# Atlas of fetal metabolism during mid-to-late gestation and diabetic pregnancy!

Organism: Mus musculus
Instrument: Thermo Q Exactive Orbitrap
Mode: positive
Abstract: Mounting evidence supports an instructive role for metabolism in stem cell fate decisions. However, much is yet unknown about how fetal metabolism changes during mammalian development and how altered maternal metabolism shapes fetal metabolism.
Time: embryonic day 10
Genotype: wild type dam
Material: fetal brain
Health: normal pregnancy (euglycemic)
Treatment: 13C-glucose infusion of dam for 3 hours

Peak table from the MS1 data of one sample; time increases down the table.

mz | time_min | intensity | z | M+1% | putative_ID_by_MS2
387.1924 | 1.65 | 3.3e6 | 1 | 25 |
265.2521 | 1.65 | 3.1e6 | 1 | 24 |
563.5963 | 1.65 | 1.8e6 | - | - |
403.1747 | 1.65 | 1.5e6 | 1 | 32 |
282.3413 | 1.65 | 1.3e6 | - | - |
70.5689 | 1.65 | 1.2e6 | - | - |
668.4626 | 1.65 | 1.0e6 | 1 | 62 |
384.2950 | 1.65 | 8.3e5 | - | - |
270.2422 | 1.65 | 8.0e5 | - | - |
400.3051 | 1.65 | 7.9e5 | - | - |
282.2438 | 1.65 | 7.0e5 | - | - |
563.4909 | 1.65 | 7.0e5 | - | - |
512.5230 | 1.65 | 6.7e5 | - | - |
198.1850 | 1.65 | 6.7e5 | - | - |
324.2376 | 1.65 | 6.3e5 | - | - |
288.2528 | 1.65 | 6.1e5 | - | - |
267.1221 | 1.65 | 5.6e5 | - | - |
269.2108 | 1.65 | 5.5e5 | - | - |
301.3207 | 1.65 | 5.0e5 | - | - |
325.3208 | 1.65 | 4.9e5 | - | - |
485.3580 | 1.65 | 4.8e5 | - | - |
302.2318 | 1.65 | 4.6e5 | - | - |
563.7279 | 1.65 | 4.4e5 | - | - |
442.3370 | 1.65 | 4.4e5 | - | - |
678.5051 | 1.65 | 4.2e5 | - | - |
279.1588 | 1.65 | 4.1e5 | - | - |
273.2897 | 1.65 | 4.0e5 | - | - |
313.2365 | 1.65 | 3.7e5 | - | - |
286.2370 | 1.65 | 3.2e5 | - | - |
303.2157 | 1.65 | 3.0e5 | - | - |
752.5537 | 1.65 | 2.6e5 | - | - |
331.2476 | 1.65 | 2.6e5 | - | - |
70.8198 | 1.65 | 2.6e5 | - | - |
452.3941 | 1.65 | 2.0e5 | - | - |
118.0652 | 1.65 | 2.0e5 | - | - |
316.3203 | 1.69 | 1.1e7 | 1 | 21 | C19H42NO2+
219.1869 | 1.69 | 8.6e6 | 1 | 13 |
296.2578 | 1.69 | 7.4e6 | 1 | 17 |
278.2476 | 1.69 | 6.7e6 | 1 | 18 |
316.2840 | 1.69 | 6.6e6 | 1 | 21 |
419.1693 | 1.69 | 4.4e6 | 1 | 28 | C22H27O8+
314.2683 | 1.69 | 4.3e6 | 1 | 19 | C18H36NO3+
294.2422 | 1.69 | 3.5e6 | 1 | 18 |
282.4076 | 1.69 | 3.4e6 | 1 | 18 |
420.2009 | 1.69 | 2.7e6 | 1 | 22 |
228.2318 | 1.69 | 2.7e6 | 1 | 15 |
509.5031 | 1.69 | 2.6e6 | 1 | 40 |
310.2370 | 1.69 | 1.5e6 | 1 | 23 |
283.1170 | 1.69 | 1.4e6 | 1 | 18 |
358.3671 | 1.69 | 1.2e6 | 1 | 25 |
401.1587 | 1.69 | 1.1e6 | 1 | 37 |
328.2474 | 1.69 | 1.1e6 | - | - |
280.1421 | 1.69 | 9.4e5 | 1 | 25 |
362.7584 | 1.69 | 5.9e5 | - | - |
295.2736 | 1.69 | 5.7e5 | - | - |
507.4880 | 1.69 | 4.4e5 | - | - |
300.2893 | 1.69 | 4.4e5 | - | - |
403.3413 | 1.69 | 4.0e5 | - | - |
500.4590 | 1.69 | 3.8e5 | - | - |
331.2837 | 1.69 | 3.7e5 | - | - |
261.2209 | 1.69 | 3.6e5 | - | - |
704.5758 | 1.69 | 3.0e5 | - | - |
748.5260 | 1.69 | 2.9e5 | - | - |
254.2477 | 1.69 | 2.6e5 | - | - |
135.1166 | 1.69 | 2.4e5 | - | - |
299.1682 | 1.69 | 2.1e5 | - | - |
105.0693 | 1.69 | 2.1e5 | - | - |
149.1323 | 1.69 | 2.0e5 | - | - |
288.2890 | 1.74 | 4.2e7 | 1 | 18 |
436.1957 | 1.74 | 2.4e6 | 1 | 30 |
312.2526 | 1.74 | 2.2e6 | 1 | 20 |
330.3359 | 1.74 | 1.6e6 | - | - |
251.1851 | 1.74 | 1.4e6 | - | - |
292.2265 | 1.74 | 1.3e6 | 1 | 29 |
481.4719 | 1.74 | 1.0e6 | 1 | 40 |
309.2264 | 1.74 | 8.2e5 | - | - |
326.2530 | 1.74 | 8.2e5 | - | - |
308.2215 | 1.74 | 6.5e5 | - | - |
282.3139 | 1.74 | 5.9e5 | - | - |
524.3700 | 1.74 | 5.8e5 | - | - |
272.1853 | 1.74 | 5.6e5 | - | - |
242.1745 | 1.74 | 5.5e5 | - | - |
266.1958 | 1.74 | 4.2e5 | - | - |
119.0484 | 1.74 | 3.9e5 | - | - |
522.3549 | 1.74 | 3.8e5 | - | - |
290.2105 | 1.74 | 3.6e5 | - | - |
326.2319 | 1.74 | 3.5e5 | - | - |
91.2860 | 1.74 | 3.4e5 | - | - |
291.2426 | 1.74 | 3.3e5 | - | - |
196.1693 | 1.74 | 3.0e5 | - | - |
255.1586 | 1.74 | 2.8e5 | - | - |
272.2578 | 1.74 | 2.6e5 | - | - |
256.1540 | 1.74 | 2.2e5 | - | - |
544.3389 | 1.74 | 1.9e5 | - | - |
195.1377 | 1.74 | 1.7e5 | - | - |
258.2788 | 1.79 | 6.5e6 | 1 | 17 |
163.1326 | 1.79 | 2.4e6 | 1 | 7 |
496.3387 | 1.79 | 1.7e6 | 1 | 24 |
511.5191 | 1.79 | 1.6e6 | - | - |
200.2007 | 1.79 | 1.3e6 | 1 | 14 |
276.2321 | 1.79 | 9.9e5 | - | - |
330.2632 | 1.79 | 9.8e5 | - | - |
180.1592 | 1.79 | 7.7e5 | - | - |
307.2373 | 1.79 | 7.6e5 | - | - |
348.3101 | 1.79 | 7.4e5 | - | - |
279.0932 | 1.79 | 6.2e5 | - | - |
109.1013 | 1.79 | 4.3e5 | - | - |
228.1955 | 1.79 | 3.9e5 | - | - |
214.1799 | 1.79 | 3.6e5 | - | - |
292.2394 | 1.79 | 3.6e5 | - | - |
123.0804 | 1.79 | 3.3e5 | - | - |
246.1697 | 1.79 | 2.8e5 | - | - |
198.1486 | 1.79 | 2.8e5 | - | - |
200.1643 | 1.79 | 2.7e5 | - | - |
172.1693 | 1.79 | 2.7e5 | - | - |
715.6076 | 1.79 | 2.5e5 | - | - |
329.3157 | 1.79 | 2.1e5 | - | - |
169.0856 | 1.79 | 2.1e5 | - | - |
230.2475 | 1.84 | 1.4e7 | 1 | 13 |
186.1487 | 1.84 | 1.4e6 | - | - |
212.1643 | 1.84 | 8.9e5 | - | - |
171.1490 | 1.84 | 8.6e5 | - | - |
520.3390 | 1.84 | 5.6e5 | - | - |
469.1747 | 1.84 | 5.5e5 | - | - |
360.2010 | 1.84 | 4.6e5 | - | - |
155.1064 | 1.84 | 4.1e5 | - | - |
264.2086 | 1.84 | 3.8e5 | - | - |
215.1275 | 1.84 | 3.4e5 | - | - |
210.1485 | 1.84 | 3.2e5 | - | - |
227.1638 | 1.84 | 2.9e5 | - | - |
182.1539 | 1.84 | 2.4e5 | - | - |
240.1592 | 1.84 | 2.0e5 | - | - |
225.1118 | 1.84 | 1.7e5 | - | - |
241.1907 | 1.89 | 1.1e7 | 1 | 13 |
172.1330 | 1.89 | 3.8e6 | 1 | 10 | C9H18NO2+
301.2843 | 1.89 | 1.1e6 | - | - |
193.1433 | 1.89 | 7.5e5 | - | - |
343.2948 | 1.89 | 5.8e5 | - | - |
282.2318 | 1.89 | 5.8e5 | - | - |
344.2271 | 1.89 | 5.2e5 | - | - |
224.1642 | 1.89 | 5.1e5 | - | - |
221.1644 | 1.89 | 4.8e5 | - | - |
210.1697 | 1.89 | 4.7e5 | - | - |
263.1729 | 1.89 | 4.4e5 | - | - |
262.1645 | 1.89 | 3.4e5 | - | - |
292.2113 | 1.89 | 3.3e5 | - | - |
450.1749 | 1.89 | 3.2e5 | - | - |
388.2535 | 1.89 | 2.9e5 | - | - |
183.1015 | 1.89 | 2.4e5 | - | - |
211.1326 | 1.89 | 2.3e5 | - | - |
243.2064 | 1.89 | 2.3e5 | - | - |
229.1908 | 1.93 | 3.9e6 | 1 | 11 |
190.1437 | 1.93 | 1.5e6 | - | - |
170.1538 | 1.93 | 1.1e6 | - | - |
221.1695 | 1.93 | 9.8e5 | 2 | 22 |
285.2888 | 1.93 | 7.6e5 | - | - |
188.1644 | 1.93 | 6.4e5 | - | - |
158.1174 | 1.93 | 5.6e5 | - | - |
434.1801 | 1.93 | 4.6e5 | - | - |
182.1385 | 1.93 | 2.0e5 | - | - |
192.1592 | 1.98 | 4.7e8 | 1 | 10 | Triisopropanolamine, C9H21NO3 [M+H]+
201.1595 | 1.98 | 1.0e8 | 1 | 11 |
184.1331 | 1.98 | 6.9e6 | - | - | C10H18NO2+
174.1487 | 1.98 | 5.4e6 | 1 | 8 |
302.1956 | 1.98 | 4.7e6 | - | - |
256.1304 | 1.98 | 3.9e6 | - | - |
256.1749 | 1.98 | 1.9e6 | - | - |
88.0754 | 1.98 | 1.7e6 | - | - |
156.1382 | 1.98 | 1.5e6 | - | - |
215.1751 | 1.98 | 1.4e6 | - | - |
239.1485 | 1.98 | 1.1e6 | - | - |
193.1557 | 1.98 | 9.4e5 | - | - |
218.1557 | 1.98 | 4.8e5 | - | - |
143.1066 | 1.98 | 4.4e5 | - | - |
558.4529 | 1.98 | 4.2e5 | - | - |
449.1431 | 1.98 | 4.2e5 | - | - |
167.1064 | 1.98 | 3.8e5 | - | - |
185.1170 | 1.98 | 3.6e5 | - | - |
139.1115 | 1.98 | 3.5e5 | - | - |
218.1383 | 1.98 | 3.3e5 | - | - |
239.1750 | 1.98 | 2.6e5 | - | - |
171.1013 | 1.98 | 1.9e5 | - | - |
230.1396 | 1.98 | 1.9e5 | - | - | C12H16N5+
111.1170 | 1.98 | 1.8e5 | - | - |
186.1123 | 1.98 | 1.8e5 | - | - |
226.1434 | 1.98 | 1.7e5 | - | - |
247.1661 | 2.03 | 1.2e6 | - | - |
160.1330 | 2.03 | 1.1e6 | - | - | C8H18NO2+
301.1276 | 2.03 | 6.0e5 | - | - |
202.1437 | 2.03 | 4.5e5 | - | - |
142.1225 | 2.03 | 4.4e5 | - | - |
192.1736 | 2.03 | 2.9e5 | - | - |
204.1227 | 2.03 | 1.7e5 | - | - |
285.1327 | 2.03 | 1.7e5 | - | - |
187.1440 | 2.08 | 3.0e6 | - | - | C9H19N2O2+
200.1451 | 2.08 | 2.4e6 | - | - |
171.1126 | 2.08 | 1.7e6 | - | - | C8H15N2O2+
304.2603 | 2.08 | 8.6e5 | - | - |
282.2234 | 2.08 | 6.2e5 | - | - |
199.1485 | 2.08 | 6.1e5 | - | - |
